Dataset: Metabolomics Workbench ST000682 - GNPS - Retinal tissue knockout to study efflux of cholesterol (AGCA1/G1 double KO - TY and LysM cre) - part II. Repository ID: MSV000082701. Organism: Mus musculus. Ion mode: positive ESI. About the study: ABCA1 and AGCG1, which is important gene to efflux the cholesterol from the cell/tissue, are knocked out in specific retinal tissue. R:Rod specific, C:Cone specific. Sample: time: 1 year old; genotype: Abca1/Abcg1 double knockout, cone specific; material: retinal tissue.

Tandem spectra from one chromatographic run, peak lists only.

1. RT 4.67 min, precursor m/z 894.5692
184.0714 (9)
274.2776 (9)
579.5323 (27)
621.3167 (8)
624.3184 (47)
659.2677 (36)
694.3983 (100)
695.5045 (37)
717.3803 (14)
749.4100 (51)

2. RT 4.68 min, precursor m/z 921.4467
301.1418 (22)
579.5367 (12)
624.3136 (18)
643.2886 (100)
659.2707 (15)
694.4022 (42)
695.5038 (42)
749.4047 (20)
894.5438 (60)
921.4482 (59)

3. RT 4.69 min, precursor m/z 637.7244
223.0518 (3)
271.2064 (3)
279.1157 (4)
335.1786 (5)
453.1241 (6)
509.1868 (24)
565.2491 (20)
621.3115 (100)

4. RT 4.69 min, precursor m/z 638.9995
279.1157 (10)
335.1785 (11)
453.1243 (13)
454.1279 (11)
509.1865 (41)
510.1898 (37)
565.2498 (23)
566.2519 (43)
621.3116 (38)
622.3152 (100)

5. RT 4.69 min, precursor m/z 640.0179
223.0523 (4)
336.1825 (4)
454.1283 (8)
509.1878 (7)
510.1904 (24)
511.1927 (20)
566.2533 (12)
567.2553 (20)
622.3162 (33)
623.3181 (100)

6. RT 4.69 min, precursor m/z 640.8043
223.0524 (3)
454.1291 (4)
455.1295 (6)
510.1917 (13)
511.1930 (24)
566.2545 (5)
567.2563 (17)
622.3179 (5)
623.3180 (100)
624.3201 (10)

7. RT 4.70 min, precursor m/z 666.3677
454.1314 (6)
455.1278 (6)
510.1895 (15)
511.1945 (28)
567.2520 (22)
621.3111 (18)
623.3189 (100)
624.3244 (15)
640.3453 (8)
666.3682 (48)

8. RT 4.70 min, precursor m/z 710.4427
88.1134 (17)
89.1164 (5)
679.3660 (100)
691.3668 (7)

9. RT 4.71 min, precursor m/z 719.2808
621.3120 (2)
679.3661 (69)
691.3618 (5)
710.4233 (100)
719.2721 (19)

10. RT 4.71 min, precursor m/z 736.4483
116.1436 (16)
679.3634 (67)
691.3711 (4)
710.4229 (100)
719.2840 (34)
719.4008 (3)
736.4464 (10)

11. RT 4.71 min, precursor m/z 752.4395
132.1143 (3)
132.1389 (80)
679.3644 (58)
710.4212 (100)
719.2830 (31)
719.4105 (3)
736.4479 (14)
736.5838 (4)
737.2866 (7)
752.4473 (37)

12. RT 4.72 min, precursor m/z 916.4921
509.1888 (5)
565.2500 (9)
621.3119 (100)
638.3383 (50)
651.5317 (14)
679.3649 (9)
710.4171 (15)
752.4482 (9)
836.5367 (8)
916.4905 (5)
